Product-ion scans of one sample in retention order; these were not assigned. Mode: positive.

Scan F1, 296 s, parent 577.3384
```
[99.079,29.7%]
[245.134,23.4%]
[255.124,25.6%]
[293.169,29.3%]
[319.196,26.5%]
[363.217,26.9%]
[404.209,23.6%]
[574.336,22.3%]
[575.317,82.2%]
[577.335,100.0%]
```

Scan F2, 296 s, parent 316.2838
```
[107.073,25.9%]
[149.060,100.0%]
[193.078,30.3%]
[250.258,29.7%]
[278.257,26.9%]
[279.189,26.2%]
[280.263,75.5%]
[297.205,30.3%]
[298.277,76.2%]
[316.281,60.7%]
```

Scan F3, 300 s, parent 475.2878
```
[107.094,12.3%]
[140.086,11.3%]
[197.132,12.6%]
[318.174,11.5%]
[365.226,10.6%]
[437.279,11.6%]
[439.316,13.5%]
[455.356,10.7%]
[473.258,18.2%]
[475.294,100.0%]
```

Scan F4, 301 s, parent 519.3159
```
[165.088,5.2%]
[173.093,5.0%]
[215.135,5.3%]
[239.128,7.0%]
[403.248,10.6%]
[405.227,5.5%]
[483.315,7.3%]
[501.300,13.9%]
[517.314,21.9%]
[519.319,100.0%]
```

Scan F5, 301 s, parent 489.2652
```
[99.078,10.5%]
[125.095,8.5%]
[133.064,7.8%]
[163.111,8.6%]
[267.154,7.2%]
[469.313,8.1%]
[487.268,9.0%]
[487.300,20.1%]
[487.339,9.1%]
[489.266,100.0%]
```

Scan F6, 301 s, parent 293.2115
```
[127.113,45.0%]
[159.125,25.4%]
[163.110,44.7%]
[189.135,28.6%]
[193.160,26.4%]
[235.174,36.4%]
[272.120,28.6%]
[275.209,56.4%]
[277.215,100.0%]
[293.215,93.6%]
```

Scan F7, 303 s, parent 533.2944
```
[183.133,7.2%]
[191.103,7.2%]
[251.128,6.9%]
[373.229,7.0%]
[403.214,7.5%]
[476.290,6.6%]
[531.292,13.3%]
[531.339,10.2%]
[531.363,9.8%]
[533.295,100.0%]
```

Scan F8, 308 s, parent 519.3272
```
[159.116,11.5%]
[191.134,14.2%]
[211.129,12.0%]
[357.205,15.1%]
[377.189,14.4%]
[455.251,10.5%]
[503.337,10.4%]
[517.264,16.4%]
[517.310,88.3%]
[519.330,100.0%]
```

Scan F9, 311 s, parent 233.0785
```
[133.104,14.1%]
[215.117,9.6%]
[233.078,100.0%]
```

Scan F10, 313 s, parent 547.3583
```
[119.084,26.6%]
[178.057,12.5%]
[181.121,12.9%]
[337.219,12.8%]
[415.226,15.5%]
[416.215,13.6%]
[511.339,16.1%]
[545.275,19.0%]
[545.341,40.5%]
[547.356,100.0%]
```

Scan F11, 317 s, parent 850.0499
```
[236.960,3.8%]
[268.264,4.4%]
[299.929,5.0%]
[307.195,3.9%]
[411.947,3.8%]
[451.960,6.7%]
[675.983,11.0%]
[808.000,100.0%]
[809.001,23.3%]
[850.049,31.0%]
```

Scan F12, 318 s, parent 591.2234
```
[137.058,82.2%]
[175.081,27.1%]
[189.088,27.9%]
[191.104,26.4%]
[203.106,42.4%]
[205.050,35.7%]
[247.058,100.0%]
[325.139,20.0%]
[327.159,66.2%]
[591.219,26.8%]
```

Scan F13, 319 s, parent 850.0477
```
[299.929,4.5%]
[543.966,12.9%]
[583.974,6.0%]
[655.982,6.5%]
[675.978,17.4%]
[693.996,4.9%]
[808.003,100.0%]
[809.009,18.4%]
[847.499,6.2%]
[850.049,51.6%]
```

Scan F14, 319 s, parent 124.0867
```
[123.080,23.4%]
[123.111,20.1%]
[124.037,4.5%]
[124.086,100.0%]
```

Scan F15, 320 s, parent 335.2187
```
[109.098,6.0%]
[135.115,6.4%]
[151.073,6.5%]
[155.143,6.1%]
[167.070,7.4%]
[167.149,7.1%]
[184.074,7.6%]
[221.118,6.2%]
[273.179,6.4%]
[335.219,100.0%]
```

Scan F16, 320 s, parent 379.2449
```
[123.120,18.6%]
[143.105,16.7%]
[239.171,18.6%]
[265.146,25.5%]
[343.229,27.2%]
[345.251,18.4%]
[361.258,18.6%]
[363.252,29.5%]
[377.225,21.4%]
[379.249,100.0%]
```

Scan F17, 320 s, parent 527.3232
```
[111.076,19.2%]
[143.107,22.0%]
[148.128,24.6%]
[155.108,25.4%]
[169.104,22.2%]
[307.234,20.0%]
[355.216,23.9%]
[495.291,24.4%]
[510.318,22.0%]
[527.319,100.0%]
```

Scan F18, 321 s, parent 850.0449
```
[245.932,10.1%]
[339.938,9.0%]
[429.961,6.4%]
[431.940,7.2%]
[563.970,11.0%]
[675.979,15.9%]
[808.003,100.0%]
[809.003,17.5%]
[847.511,7.5%]
[850.047,51.1%]
```

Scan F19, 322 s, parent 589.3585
```
[203.128,37.4%]
[227.129,100.0%]
[245.135,29.4%]
[371.186,29.9%]
[383.236,70.7%]
[401.253,49.3%]
[429.238,45.4%]
[537.304,32.7%]
[571.344,75.3%]
[587.406,46.8%]
```

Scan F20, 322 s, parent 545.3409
```
[183.122,18.2%]
[223.126,23.7%]
[247.178,13.8%]
[271.138,14.6%]
[285.188,14.2%]
[293.200,19.5%]
[340.196,13.8%]
[369.224,20.5%]
[543.334,25.0%]
[545.340,100.0%]
```

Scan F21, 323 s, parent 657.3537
```
[227.128,100.0%]
[228.139,42.8%]
[397.218,31.7%]
[415.235,34.6%]
[451.226,32.4%]
[469.243,77.6%]
[470.244,32.8%]
[639.334,48.0%]
[640.349,49.6%]
[655.335,32.8%]
```

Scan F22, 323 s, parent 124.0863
```
[107.082,18.2%]
[124.085,100.0%]
```

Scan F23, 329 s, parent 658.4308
```
[159.120,15.0%]
[165.086,15.4%]
[176.151,15.6%]
[300.289,23.0%]
[308.291,33.3%]
[337.106,100.0%]
[338.107,19.0%]
[344.310,66.4%]
[411.279,17.2%]
[474.280,18.1%]
```

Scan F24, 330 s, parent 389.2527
```
[150.135,20.3%]
[151.099,23.8%]
[167.046,25.4%]
[201.147,42.3%]
[202.156,42.0%]
[227.128,38.7%]
[245.144,100.0%]
[254.247,22.3%]
[255.252,27.2%]
[371.246,21.0%]
```

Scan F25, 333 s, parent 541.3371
```
[162.138,22.5%]
[183.100,44.2%]
[189.111,34.4%]
[227.128,100.0%]
[241.141,24.7%]
[369.231,29.4%]
[399.236,53.3%]
[503.382,28.0%]
[521.336,22.5%]
[541.331,30.0%]
```

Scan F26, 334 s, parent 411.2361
```
[143.104,7.4%]
[184.136,7.2%]
[203.181,12.1%]
[226.102,7.4%]
[227.170,7.1%]
[265.215,7.9%]
[347.100,10.5%]
[385.126,7.9%]
[394.267,7.9%]
[411.237,100.0%]
```

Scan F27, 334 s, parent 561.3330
```
[185.134,37.4%]
[189.115,27.3%]
[205.155,24.0%]
[226.123,24.9%]
[227.126,29.7%]
[363.284,22.9%]
[558.300,25.8%]
[559.325,50.1%]
[559.353,33.5%]
[561.340,100.0%]
```

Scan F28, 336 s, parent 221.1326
```
[143.084,23.5%]
[179.054,13.8%]
[192.091,8.1%]
[203.187,9.9%]
[221.132,100.0%]
```

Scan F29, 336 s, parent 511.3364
```
[135.084,71.2%]
[143.109,62.9%]
[167.107,100.0%]
[181.118,66.7%]
[193.160,73.5%]
[195.093,65.9%]
[491.298,68.2%]
[509.301,99.3%]
[509.319,90.2%]
[509.387,69.7%]
```

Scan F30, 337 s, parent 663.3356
```
[161.134,32.8%]
[201.176,41.5%]
[263.124,26.1%]
[279.175,44.5%]
[309.131,25.1%]
[327.251,33.4%]
[429.186,44.8%]
[661.362,59.2%]
[661.402,52.2%]
[663.331,100.0%]
```

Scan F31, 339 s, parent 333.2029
```
[149.056,11.0%]
[161.131,6.7%]
[180.137,7.2%]
[197.113,6.2%]
[205.104,8.7%]
[233.013,6.4%]
[296.289,10.7%]
[316.198,7.9%]
[331.208,8.9%]
[333.201,100.0%]
```

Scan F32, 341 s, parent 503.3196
```
[161.094,7.5%]
[165.129,7.8%]
[174.121,6.4%]
[193.123,7.1%]
[331.166,5.6%]
[347.179,6.3%]
[431.293,5.8%]
[485.321,6.6%]
[501.305,12.6%]
[503.321,100.0%]
```

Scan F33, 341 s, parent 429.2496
```
[89.060,4.7%]
[175.104,3.9%]
[195.121,17.4%]
[196.124,3.9%]
[199.205,4.0%]
[349.295,100.0%]
[350.298,30.9%]
[351.301,3.7%]
[367.146,4.4%]
[429.246,36.5%]
```

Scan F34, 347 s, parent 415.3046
```
[95.083,6.8%]
[99.080,6.6%]
[121.093,6.6%]
[133.105,6.5%]
[185.133,6.8%]
[279.199,7.9%]
[281.146,7.5%]
[343.131,7.0%]
[352.391,6.2%]
[415.304,100.0%]
```

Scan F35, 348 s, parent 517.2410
```
[149.060,10.9%]
[169.097,4.4%]
[193.084,5.2%]
[437.342,20.0%]
[438.353,11.4%]
[501.349,5.4%]
[514.361,6.4%]
[515.291,10.8%]
[515.361,8.4%]
[517.240,100.0%]
```

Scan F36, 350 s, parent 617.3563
```
[163.110,48.3%]
[189.110,53.8%]
[227.125,100.0%]
[415.244,52.5%]
[429.240,70.6%]
[598.379,44.6%]
[599.333,67.3%]
[614.369,60.1%]
[615.257,47.1%]
[615.356,69.8%]
```

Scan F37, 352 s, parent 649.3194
```
[184.080,2.3%]
[239.086,1.5%]
[265.106,1.3%]
[309.129,1.4%]
[529.372,13.8%]
[530.367,4.7%]
[531.373,1.4%]
[647.347,1.5%]
[647.414,1.2%]
[649.320,100.0%]
```

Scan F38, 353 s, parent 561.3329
```
[99.080,15.7%]
[111.076,22.2%]
[117.089,16.1%]
[161.093,20.9%]
[177.112,17.3%]
[193.118,18.5%]
[393.216,18.5%]
[512.769,16.5%]
[559.332,79.2%]
[561.341,100.0%]
```

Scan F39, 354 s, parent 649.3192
```
[297.240,10.9%]
[337.107,2.5%]
[365.142,2.6%]
[377.196,5.2%]
[529.368,5.9%]
[530.386,2.3%]
[569.420,8.2%]
[570.432,2.0%]
[647.376,2.9%]
[649.319,100.0%]
```

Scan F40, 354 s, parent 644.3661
```
[95.085,45.5%]
[133.083,41.4%]
[139.072,56.7%]
[183.106,42.3%]
[213.093,51.8%]
[279.239,42.8%]
[399.176,46.4%]
[547.380,100.0%]
[548.399,71.6%]
[623.412,42.3%]
```

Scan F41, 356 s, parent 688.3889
```
[237.117,11.2%]
[347.186,12.2%]
[375.205,10.1%]
[409.138,10.3%]
[482.297,12.9%]
[591.408,100.0%]
[592.405,35.7%]
[671.378,11.6%]
[685.428,12.0%]
[688.384,10.3%]
```

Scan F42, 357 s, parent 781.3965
```
[133.107,5.2%]
[264.165,4.6%]
[299.061,4.5%]
[661.446,9.0%]
[701.510,12.0%]
[702.488,6.2%]
[778.409,5.4%]
[779.432,14.2%]
[779.475,7.1%]
[781.399,100.0%]
```

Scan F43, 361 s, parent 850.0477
```
[227.126,5.1%]
[236.958,4.3%]
[319.937,5.6%]
[487.233,4.3%]
[543.969,8.0%]
[675.987,9.0%]
[695.989,5.2%]
[808.001,100.0%]
[809.004,13.5%]
[850.049,28.3%]
```

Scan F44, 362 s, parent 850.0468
```
[161.136,7.3%]
[288.006,6.0%]
[385.293,9.8%]
[543.963,11.4%]
[563.965,9.0%]
[675.994,12.1%]
[807.999,100.0%]
[808.984,11.0%]
[809.025,14.7%]
[850.049,31.2%]
```

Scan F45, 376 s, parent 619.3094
```
[133.088,5.8%]
[177.119,3.0%]
[283.174,3.2%]
[499.358,7.3%]
[500.364,3.1%]
[539.416,24.5%]
[540.417,7.5%]
[617.357,4.7%]
[617.399,3.0%]
[619.307,100.0%]
```

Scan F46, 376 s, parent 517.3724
```
[133.086,10.2%]
[133.100,10.1%]
[177.111,13.4%]
[209.115,7.0%]
[227.131,11.2%]
[227.202,11.5%]
[297.179,6.8%]
[481.357,8.4%]
[515.359,18.0%]
[517.373,100.0%]
```

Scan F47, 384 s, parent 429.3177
```
[109.098,4.8%]
[121.110,4.2%]
[222.156,4.4%]
[324.334,68.1%]
[325.291,5.0%]
[325.330,24.9%]
[326.331,6.0%]
[427.347,11.0%]
[427.395,13.0%]
[429.323,100.0%]
```

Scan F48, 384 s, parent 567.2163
```
[185.062,33.5%]
[217.151,34.9%]
[221.103,35.4%]
[231.175,42.6%]
[255.138,34.9%]
[269.098,34.4%]
[347.101,100.0%]
[445.196,55.5%]
[565.324,54.6%]
[565.378,53.1%]
```

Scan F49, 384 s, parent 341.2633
```
[97.099,7.9%]
[125.100,9.3%]
[161.131,8.7%]
[163.075,29.5%]
[163.151,7.3%]
[177.119,7.4%]
[181.153,7.3%]
[281.251,9.9%]
[289.170,7.6%]
[341.265,100.0%]
```

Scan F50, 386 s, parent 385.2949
```
[117.095,43.0%]
[160.121,34.9%]
[167.096,34.9%]
[177.153,37.8%]
[230.197,37.8%]
[237.182,46.5%]
[239.165,32.5%]
[296.254,38.4%]
[365.265,33.7%]
[383.257,100.0%]
```

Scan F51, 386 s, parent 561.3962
```
[105.037,4.9%]
[139.110,3.7%]
[189.170,4.0%]
[193.123,4.4%]
[195.133,4.0%]
[265.150,6.3%]
[353.248,4.2%]
[449.253,3.9%]
[559.339,15.9%]
[561.403,100.0%]
```

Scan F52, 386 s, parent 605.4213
```
[149.140,5.7%]
[202.136,6.8%]
[227.183,5.5%]
[231.153,5.6%]
[247.128,5.8%]
[311.100,6.9%]
[449.259,6.1%]
[603.357,9.7%]
[603.396,8.7%]
[605.429,100.0%]
```

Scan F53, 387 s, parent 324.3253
```
[121.098,5.3%]
[135.118,4.7%]
[163.118,4.8%]
[193.125,5.9%]
[195.009,5.9%]
[215.185,5.4%]
[251.197,5.0%]
[277.221,18.3%]
[278.216,4.9%]
[324.330,100.0%]
```

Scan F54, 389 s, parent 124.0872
```
[123.118,10.9%]
[124.087,100.0%]
```

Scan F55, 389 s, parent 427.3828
```
[177.117,2.1%]
[215.173,2.3%]
[237.177,2.4%]
[324.320,100.0%]
[325.323,25.2%]
[326.323,4.7%]
[383.274,2.0%]
[409.316,2.4%]
[425.280,4.2%]
[427.376,34.0%]
```

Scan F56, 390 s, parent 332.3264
```
[115.073,4.1%]
[123.073,4.5%]
[191.070,4.9%]
[217.109,4.9%]
[240.269,20.1%]
[256.209,4.7%]
[293.207,4.0%]
[330.177,4.4%]
[330.232,4.5%]
[332.329,100.0%]
```

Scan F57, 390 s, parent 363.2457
```
[90.068,14.8%]
[109.062,14.8%]
[153.088,14.3%]
[165.124,18.6%]
[195.124,17.7%]
[211.154,14.6%]
[241.156,15.5%]
[280.183,14.5%]
[361.237,23.4%]
[363.249,100.0%]
```

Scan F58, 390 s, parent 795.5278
```
[97.106,2.2%]
[185.126,2.3%]
[211.131,2.0%]
[216.093,2.3%]
[237.122,2.1%]
[288.167,2.1%]
[507.289,2.1%]
[793.449,2.3%]
[793.505,3.5%]
[795.527,100.0%]
```

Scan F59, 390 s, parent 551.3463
```
[119.087,11.9%]
[159.083,12.1%]
[171.116,13.2%]
[172.120,13.6%]
[243.148,17.6%]
[295.098,13.0%]
[371.212,13.8%]
[535.314,15.6%]
[549.310,13.3%]
[551.342,100.0%]
```

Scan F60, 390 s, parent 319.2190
```
[149.062,5.3%]
[151.091,5.3%]
[159.071,4.4%]
[219.212,3.4%]
[253.152,3.4%]
[263.086,3.3%]
[274.188,3.8%]
[317.066,2.3%]
[317.166,5.1%]
[319.218,100.0%]
```

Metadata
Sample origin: Homo sapiens
Acquired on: maXis
Preparation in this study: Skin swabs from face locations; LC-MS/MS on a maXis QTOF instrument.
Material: facial skin swab
Time: day 1, 8 hours after first use
Treatment: Colgate facial cleanser
Dataset: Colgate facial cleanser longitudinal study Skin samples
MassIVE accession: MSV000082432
